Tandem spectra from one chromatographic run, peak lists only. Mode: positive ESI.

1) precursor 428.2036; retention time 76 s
114.0912 100
149.0602 83
266.9852 35
269.1366 32
116.0689 30
209.0795 29
356.1121 29
160.9910 28
172.1085 28
334.0863 28
381.2437 28
179.0278 27
121.1062 27
216.1171 27
239.1258 27
195.0152 26
151.0426 26
115.0943 25
208.0575 25
266.1187 25
394.2117 25
425.4027 24

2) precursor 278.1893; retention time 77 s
278.1930 100
122.0641 43
152.0680 43
88.0379 42
231.1486 38
117.0562 38
199.0725 38
243.1730 38
191.0683 36
167.0682 35
259.0607 35
261.0901 35
268.0747 35
209.0795 34
195.0207 33
75.0994 33
213.0477 32
254.0616 32
167.1016 31
259.1247 31
121.1084 30
122.0905 30

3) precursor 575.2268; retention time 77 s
365.1350 100
366.1399 67
337.0973 65
482.7002 65
305.0908 61
330.2206 59
233.0840 57
225.0658 53
353.1063 51
338.1172 50
261.1383 44
149.0798 43
374.0775 43
261.1124 43
337.1176 42
522.6635 42
149.0556 41
313.1399 40
337.1060 39
192.0877 37
293.0179 37
340.1123 37

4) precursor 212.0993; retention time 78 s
149.0592 100
105.0335 25
150.0637 12
151.0751 12
195.1013 9
99.0405 7
201.0211 7
195.0284 7
111.1177 7
133.0267 7
175.0261 7
165.0955 6
151.0548 6
191.0546 6
81.0675 6
137.0602 6
133.0818 6
173.1716 5
188.1203 5
212.0971 5
146.8961 5
167.0668 5

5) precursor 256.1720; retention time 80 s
239.1492 100
163.0773 42
89.0687 36
219.0670 35
117.0949 33
121.0668 32
133.0959 32
109.1005 31
209.0767 31
105.0401 30
123.0854 30
241.1048 30
177.1681 29
141.0570 28
149.1429 27
177.1145 26
114.0920 26
146.9683 25
112.0879 25
212.1260 25
125.1361 24
216.0235 23

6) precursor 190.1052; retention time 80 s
167.9796 100
125.9902 77
166.9829 68
173.0809 67
97.1091 56
158.0434 55
180.1281 53
173.1259 52
132.0997 49
155.1057 49
143.9979 40
157.0847 38
175.2076 38
148.1080 36
123.1140 34
143.1043 34
137.0649 33
172.1006 33
154.9670 32
111.0422 32
152.9518 25
153.0920 24

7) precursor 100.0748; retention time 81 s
100.0776 100
92.1130 32

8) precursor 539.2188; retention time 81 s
337.1037 100
338.1030 23
226.1183 22
231.1154 18
223.1285 17
237.0400 17
372.0654 16
267.0405 16
229.1762 15
309.1389 15
225.1084 15
240.0952 15
158.0959 14
267.1542 14
454.9274 14
257.1286 14
294.9232 14
437.1769 14
178.9986 14
363.9199 14
215.0750 13
537.1144 13

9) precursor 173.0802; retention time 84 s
155.1044 100
114.0921 92
157.0852 71
137.0649 59
109.1068 56
109.0661 54
155.0672 51
140.1189 49
98.8823 47
110.0098 46
127.0719 46
137.0998 44
125.9871 31
156.1051 31

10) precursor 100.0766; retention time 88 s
100.0739 100
79.0506 31
83.0473 27

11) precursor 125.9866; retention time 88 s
81.0712 100
84.9598 98
83.0865 93
83.0449 82
107.0876 75
109.0280 69
110.9712 66
102.9663 38

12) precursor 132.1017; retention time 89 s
132.0998 100
121.0408 19
96.9957 17
115.0753 17
97.0643 16
87.1042 14
86.0953 11
118.0284 9

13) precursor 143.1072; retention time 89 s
143.1060 100
125.0979 80
107.0853 48
125.9862 45
131.0579 41
140.0556 36
97.1073 35
84.9571 32
97.0643 32
115.0817 31
113.9627 28

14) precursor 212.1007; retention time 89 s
149.0611 100
105.0345 27
150.0649 26
99.0485 10
202.0543 10
106.0333 9
167.0696 8
148.9660 7
131.0829 7
189.0952 7
195.1191 7
195.0645 7
163.0459 7
165.1060 7
91.0592 7
169.1252 6
177.0917 6
109.0612 6
153.0898 6
125.8579 5
151.0770 5
147.0795 5

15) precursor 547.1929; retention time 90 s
337.1045 100
233.0787 19
338.1087 17
275.1418 9
185.0333 8
234.0810 8
134.8307 7
195.0675 7
264.1705 7
419.0761 7
211.1057 7
225.1126 7
233.1512 7
270.1426 6
335.0615 6
205.0950 6
218.1240 6
253.0808 6
151.0673 6
149.0583 6
339.1148 6
159.1227 6

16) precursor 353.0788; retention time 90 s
351.2154 100
134.0309 54
197.0530 53
204.0572 53
150.0648 50
223.0072 47
104.0383 45
132.8391 45
275.1649 45
195.0628 44
120.0783 43
209.0829 43
351.1223 42
225.1170 41
277.0378 40
285.1668 38
325.2046 38
326.0799 38
114.0859 37
125.9539 37
337.1790 37
308.0919 36

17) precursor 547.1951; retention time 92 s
337.1065 100
338.1027 52
233.0773 27
337.1581 17
339.1158 12
149.0679 12
235.1039 12
85.0643 12
291.1565 11
373.1356 11
385.1319 10
213.0771 10
411.1415 10
237.0710 9
336.9672 9
417.1451 9
528.1733 9
232.1626 9
407.0483 9
247.0419 8
288.7903 7
227.0778 7

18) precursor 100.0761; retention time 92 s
100.0756 100
81.5211 21
90.5231 18
81.2378 17
82.4301 2

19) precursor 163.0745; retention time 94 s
105.0353 100
163.0727 40
99.0788 27
125.0385 22
145.0827 21
138.0512 19
79.0576 18
146.0661 18
131.9720 17
140.0461 16
100.0720 15
139.9833 15
127.0807 15
110.0683 14
129.0718 14
133.0728 14
143.8951 13
157.0281 13
147.0842 12
113.0139 11
117.0822 9
87.0392 9

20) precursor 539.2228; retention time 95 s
337.1037 100
338.1115 40
225.1112 25
340.2667 19
149.0654 19
299.1514 18
268.1204 16
510.0115 16
507.5229 15
336.2340 15
182.0839 14
182.9944 14
185.0791 14
336.1902 14
433.9455 14
498.9883 14
225.1586 13
451.4831 13
160.9862 13
315.1354 13
383.0941 13
98.9773 13

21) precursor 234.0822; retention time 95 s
234.0819 100
163.0763 79
209.0597 67
189.0706 66
125.0585 65
198.1157 65
173.0567 61
189.1143 61
183.0644 55
210.0583 52
156.1176 49
101.0668 47
110.0704 47
211.0506 47
111.0591 45
163.9075 45
181.0794 42
130.8826 41
156.0605 41
216.1641 36
129.0492 31
215.0782 12

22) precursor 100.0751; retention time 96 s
100.0734 100
80.9423 41
94.1139 5

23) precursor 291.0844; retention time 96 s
139.0373 100
82.0064 34
291.0810 34
261.0775 32
165.0497 28
132.1068 27
123.0428 25
147.0398 25
113.0604 24
209.1517 23
272.1525 23
273.1206 23
195.1681 21
231.1730 21
175.1262 20
213.1147 20
237.0678 19
120.0629 19
237.1535 19
186.0350 18
231.0612 18
262.0356 18

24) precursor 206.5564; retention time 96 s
181.0579 100
147.1155 99
144.0883 95
195.0515 88
171.0046 85
171.1060 84
146.0781 81
167.0298 81
149.0945 80
155.1108 77
173.1247 76
105.0339 74
169.0842 69
123.0811 68
175.0210 68
188.0850 66
188.0278 65
150.1036 57
122.0313 55
123.0392 53
151.0818 50
187.0993 50

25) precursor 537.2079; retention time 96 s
337.1047 100
338.1014 34
265.1599 20
339.1161 20
255.0197 18
455.2714 17
242.9935 17
225.1120 17
228.1423 17
200.0557 16
300.0598 15
313.0206 15
292.0865 15
181.0285 15
308.1649 15
257.1257 15
284.1469 15
343.0998 14
511.0805 14
222.0699 14
267.9739 14
293.0590 14

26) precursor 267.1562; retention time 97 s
167.0402 100
136.0614 85
251.1741 82
141.0596 79
231.0553 79
111.0780 76
133.0889 67
95.0574 64
165.0932 64
169.0993 61
226.2876 61
221.0787 55
248.1305 54
123.0789 53
249.0802 52
217.0419 49
250.1104 49
227.0478 48
233.1450 48
179.1452 47
265.1794 47
125.0896 46

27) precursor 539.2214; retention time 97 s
337.1050 100
223.0944 30
330.1018 21
378.1183 19
369.0772 19
365.1426 16
339.1502 15
362.1667 15
479.1130 14
533.9364 14
225.1151 13
247.0638 13
283.3233 13
128.8303 13
391.0925 13
338.1053 12
507.5010 12
226.1125 12
181.0634 12
227.0867 12
269.1403 11
268.1042 11

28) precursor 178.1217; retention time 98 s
178.1235 100
119.0500 35
150.0162 19
118.0889 18
147.0409 17
151.0843 17
167.0376 16
136.9115 12
160.0820 12
121.0780 10
161.0658 9
147.1807 7

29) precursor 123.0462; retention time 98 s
123.0432 100
95.0845 60
79.0170 41
105.0729 39
105.0321 31
100.0323 31
79.0594 30
90.9359 18
102.0324 14
91.0364 10
94.1062 9

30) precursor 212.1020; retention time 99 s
149.0603 100
105.0336 42
106.0369 18
81.0748 11
97.0662 10
164.0655 9
86.0683 8
153.0923 8
168.0644 7
105.0525 7
159.0625 7
210.2140 7
150.0600 7
125.9866 7
167.0685 7
195.1266 7
151.1039 7
178.1250 7
195.0572 7
99.0446 7
163.0358 7
134.0815 7

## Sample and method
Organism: Homo sapiens
Instrument: maXis
Preparation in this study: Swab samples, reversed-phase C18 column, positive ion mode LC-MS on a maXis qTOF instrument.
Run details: material: skin swab, head; method: C18 column, positive mode, maXis
Study: Surferbiome Morocco
Accession: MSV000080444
